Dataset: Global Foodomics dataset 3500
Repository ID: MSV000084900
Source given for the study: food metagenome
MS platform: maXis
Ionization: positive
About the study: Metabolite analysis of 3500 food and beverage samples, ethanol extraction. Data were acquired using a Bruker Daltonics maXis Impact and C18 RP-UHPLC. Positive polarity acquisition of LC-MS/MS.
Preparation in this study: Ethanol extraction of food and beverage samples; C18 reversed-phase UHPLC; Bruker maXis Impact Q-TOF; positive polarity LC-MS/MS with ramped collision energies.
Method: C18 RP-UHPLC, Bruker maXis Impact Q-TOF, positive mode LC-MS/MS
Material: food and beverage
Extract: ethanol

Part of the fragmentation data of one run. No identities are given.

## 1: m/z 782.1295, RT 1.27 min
abundant (> 20 %) | 144.080 161.107 622.029
less abundant (5–20 %) | 145.084

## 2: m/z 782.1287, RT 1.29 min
abundant (> 20 %) | 144.080 161.107 622.028
less abundant (5–20 %) | 145.083

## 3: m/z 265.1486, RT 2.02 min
abundant (> 20 %) | 117.033 123.044 145.027 177.055
less abundant (5–20 %) | 119.085 146.032 149.059 178.057 222.112
low abundance (≤ 5 %) | 89.038 131.088 161.098 175.077 248.129

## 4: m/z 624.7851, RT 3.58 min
abundant (> 20 %) | 622.028
less abundant (5–20 %) | 540.005 623.032

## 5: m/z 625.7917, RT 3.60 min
abundant (> 20 %) | 535.761 536.263 592.385 616.787 617.289 617.790 622.028 623.032
less abundant (5–20 %) | 127.038 145.049 536.763 593.385 618.292 624.033

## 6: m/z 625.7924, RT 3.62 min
abundant (> 20 %) | 535.761 536.261 592.382 616.787 617.290 617.790 622.028 623.031
less abundant (5–20 %) | 127.038 145.049 163.060 477.988 536.764 540.008 541.008 593.390 618.291 624.032
low abundance (≤ 5 %) | 85.029 97.029 475.993 558.017

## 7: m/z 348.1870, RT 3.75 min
abundant (> 20 %) | 123.043 222.111 293.186
less abundant (5–20 %) | 112.111 124.047 137.060 165.055 223.112
low abundance (≤ 5 %) | 294.189

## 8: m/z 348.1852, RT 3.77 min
abundant (> 20 %) | 123.043 222.111 293.184 303.049 304.051
less abundant (5–20 %) | 84.081 85.027 110.980 124.046 138.064 143.000 165.054 223.112 312.252 340.998

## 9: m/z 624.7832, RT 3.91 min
abundant (> 20 %) | 622.029
less abundant (5–20 %) | 540.006 623.031
low abundance (≤ 5 %) | 477.988

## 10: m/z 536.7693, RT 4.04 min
abundant (> 20 %) | 527.764 528.266 528.768
less abundant (5–20 %) | 112.076 414.336 415.341 529.269
low abundance (≤ 5 %) | 145.049

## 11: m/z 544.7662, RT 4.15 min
abundant (> 20 %) | 457.207 535.761 536.261 536.767
less abundant (5–20 %) | 85.029 97.028 115.037 120.078 127.037 145.049 159.084 162.136 163.042 199.149 207.064 255.208 256.212 430.333 435.275 448.345 449.341 457.707 458.206 537.260 542.253 544.761

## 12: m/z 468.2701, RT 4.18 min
abundant (> 20 %) | 162.127 432.346 452.737 461.742 462.245
less abundant (5–20 %) | 85.030 97.028 127.038 140.105 141.116 145.049 391.179 396.326 414.337 433.355 453.240 453.733 462.174 462.741

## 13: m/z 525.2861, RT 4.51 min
abundant (> 20 %) | 85.027 133.052 137.094 163.059 414.337 415.339 456.199 479.147 518.750 519.259 519.759
less abundant (5–20 %) | 273.123 416.337 456.699 523.201

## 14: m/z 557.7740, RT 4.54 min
abundant (> 20 %) | 161.131 255.210 423.083 441.094 457.206 457.709 527.764 528.265 528.765 557.770
less abundant (5–20 %) | 115.038 127.038 145.048 149.095 163.111 256.210 273.224 279.038 326.688 349.068 363.058 381.072 414.339 416.358 458.208 470.736 474.356 513.250 518.760 519.248 519.754 520.247 529.268 536.756 537.257 547.370

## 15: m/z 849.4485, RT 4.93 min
abundant (> 20 %) | 136.075 297.107
less abundant (5–20 %) | 84.080 119.048 129.102 169.098 204.139 297.196 299.175 339.199 368.228 499.265 500.277 502.264 628.367 800.437 833.456 833.790
low abundance (≤ 5 %) | 145.049 228.135 263.133 298.114 303.204 346.172 369.234 757.441 834.136

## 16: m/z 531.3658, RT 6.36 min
abundant (> 20 %) | 531.368
less abundant (5–20 %) | 529.349

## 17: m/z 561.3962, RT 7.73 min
abundant (> 20 %) | 561.397
low abundance (≤ 5 %) | 561.303

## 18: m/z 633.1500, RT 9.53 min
abundant (> 20 %) | 633.149
less abundant (5–20 %) | 223.065 225.046 285.009 286.012 287.006 299.061 300.059 301.058 355.071 356.069 357.067 361.029 373.101
low abundance (≤ 5 %) | 73.047 167.052 224.062 226.044 227.035 305.017 358.067 359.034 360.028 371.101 372.105 374.089 375.083 431.086 432.085

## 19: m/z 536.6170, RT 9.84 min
abundant (> 20 %) | 536.615
less abundant (5–20 %) | 270.312 271.323 282.278 534.596

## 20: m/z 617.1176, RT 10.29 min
abundant (> 20 %) | 477.993 540.006 558.018 617.117
less abundant (5–20 %) | 299.065 300.063 301.057 331.957 393.971 413.977 415.974 455.990 475.992
low abundance (≤ 5 %) | 289.945 299.044 333.948 351.961 353.956 356.070 357.077 358.070 457.967 493.989

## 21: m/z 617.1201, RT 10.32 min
abundant (> 20 %) | 393.973 477.989 540.005 558.014 617.120
less abundant (5–20 %) | 225.042 299.057 300.060 301.065 331.956 333.950 351.958 355.062 356.071 395.961 413.976 415.971 455.985 475.988
low abundance (≤ 5 %) | 206.985 223.062 226.042 245.930 289.944 329.961 495.988

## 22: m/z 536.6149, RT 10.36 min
abundant (> 20 %) | 536.613
less abundant (5–20 %) | 203.050 270.314 282.277
low abundance (≤ 5 %) | 184.889

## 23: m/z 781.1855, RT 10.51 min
abundant (> 20 %) | 781.189
less abundant (5–20 %) | 184.074 223.063 299.063 300.061 301.062 355.071 356.071 357.068 360.028 361.027 371.101
low abundance (≤ 5 %) | 149.046 167.055 224.063 225.059 284.811 285.009 286.007 287.007 297.082 341.021 357.031 358.069 359.029 372.101 373.103 374.085 415.038 417.025 429.092 430.087 431.086 432.085 445.117 447.115

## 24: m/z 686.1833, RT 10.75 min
abundant (> 20 %) | 190.901 223.062 225.043 299.061 300.062 355.068 356.068 357.070 371.102
less abundant (5–20 %) | 167.055 191.903 224.066 226.042 281.050 282.044 285.007 286.013 297.079 301.061 358.071 359.027 360.031 372.104 373.098 429.092 430.085 431.093 521.384
low abundance (≤ 5 %) | 149.045 207.031 227.041 283.027 355.011 361.029

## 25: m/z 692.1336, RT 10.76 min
abundant (> 20 %) | 190.900 692.136
less abundant (5–20 %) | 191.900 208.910 299.064 300.064 301.062 357.068
low abundance (≤ 5 %) | 80.947 225.051 226.037 356.069 358.063 372.099

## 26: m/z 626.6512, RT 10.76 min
abundant (> 20 %) | 623.032 624.036
less abundant (5–20 %) | 190.901 223.059 299.061 300.057 355.071 393.958 477.000 477.995 541.012 542.012 559.012 622.022 625.038
low abundance (≤ 5 %) | 331.958 332.955 357.063 540.004 624.279

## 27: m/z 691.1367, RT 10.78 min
abundant (> 20 %) | 691.138
less abundant (5–20 %) | 190.901 223.064 225.064 299.064 300.059 301.056 355.070 356.069 357.066 373.094
low abundance (≤ 5 %) | 208.911 224.065 225.042 227.037 281.049 286.004 297.079 358.072 689.493

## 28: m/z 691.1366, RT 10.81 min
abundant (> 20 %) | 190.901 691.137
less abundant (5–20 %) | 223.063 224.065 225.056 281.057 299.065 300.064 355.075 356.079 357.067 358.065 431.083
low abundance (≤ 5 %) | 188.905 191.907 208.911 297.084 302.056 359.025 359.064

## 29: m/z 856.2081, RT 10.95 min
abundant (> 20 %) | 355.070 357.068 856.206
less abundant (5–20 %) | 223.063 285.007 299.060 300.066 301.058 356.070 358.066 359.033 361.025 371.101 372.101 373.097 431.084 432.089
low abundance (≤ 5 %) | 149.046 167.059 190.902 224.060 225.056 239.097 286.011 287.005 297.085 302.056 359.071 360.028 362.013 363.017 374.095 375.080 417.046 429.092 430.095

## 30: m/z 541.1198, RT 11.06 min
abundant (> 20 %) | 541.120
less abundant (5–20 %) | 300.061 301.058
low abundance (≤ 5 %) | 149.044 150.047 151.043 165.074 167.054 168.056 169.054 203.052 223.063 225.041 227.035 239.094 240.091 241.093 281.049 282.051 283.052 283.288 299.025 299.062 302.058 303.059 344.981 345.976 346.972 347.969 357.068 359.029 361.030 417.035 418.035 537.616 538.624

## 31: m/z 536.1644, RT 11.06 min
abundant (> 20 %) | 149.045 167.054 299.061 300.062 344.977 415.036
less abundant (5–20 %) | 223.063 225.042 239.094 281.051 301.060 345.979 346.974 359.029 416.038 417.034
low abundance (≤ 5 %) | 147.066 168.056

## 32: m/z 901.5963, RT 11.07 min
abundant (> 20 %) | 901.596
low abundance (≤ 5 %) | 417.257 591.368

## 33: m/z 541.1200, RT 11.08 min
abundant (> 20 %) | 541.120
less abundant (5–20 %) | 299.061 300.060 301.059
low abundance (≤ 5 %) | 147.065 149.045 150.046 151.039 165.078 167.055 168.053 169.053 203.053 223.059 225.045 226.042 239.096 240.091 241.095 281.052 282.050 283.048 284.042 302.060 303.060 344.987 345.972 346.976 347.981 361.027 371.163 416.035 417.037 418.032 419.027 538.623

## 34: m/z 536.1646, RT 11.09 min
abundant (> 20 %) | 149.045 167.055 299.061 300.062 344.977 415.037
less abundant (5–20 %) | 150.044 223.063 225.041 239.094 281.050 301.059 345.976 359.029 416.037
low abundance (≤ 5 %) | 147.064 168.054 346.972 417.033 503.104

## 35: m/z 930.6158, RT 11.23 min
abundant (> 20 %) | 930.618
less abundant (5–20 %) | 533.335 649.410
low abundance (≤ 5 %) | 229.144 475.281 591.364 708.460 765.502 823.521 928.144 928.634 929.115

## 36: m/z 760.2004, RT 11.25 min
abundant (> 20 %) | 223.063 285.008 299.062 300.061 355.070 356.071 357.069 359.028 371.101 429.088
less abundant (5–20 %) | 167.054 184.074 224.061 225.045 266.999 281.051 286.011 287.006 297.081 301.059 303.018 341.013 358.066 360.025 361.028 372.102 373.090 430.092 431.084 445.116
low abundance (≤ 5 %) | 149.041 282.047 374.091 756.528

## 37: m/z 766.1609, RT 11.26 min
abundant (> 20 %) | 357.068 766.156
less abundant (5–20 %) | 223.062 224.063 226.043 299.061 300.062 301.061 355.067 356.072 358.071 371.103 373.101 763.508
low abundance (≤ 5 %) | 432.095

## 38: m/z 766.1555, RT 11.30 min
abundant (> 20 %) | 766.157
less abundant (5–20 %) | 223.065 224.063 300.072 355.068 356.067 357.068 358.068 762.576 763.511 763.834
low abundance (≤ 5 %) | 225.050 301.059 373.095

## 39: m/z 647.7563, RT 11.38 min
abundant (> 20 %) | 647.760
less abundant (5–20 %) | 632.421

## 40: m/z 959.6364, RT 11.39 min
abundant (> 20 %) | 959.637
low abundance (≤ 5 %) | 200.122 533.328 592.391 765.507 957.650
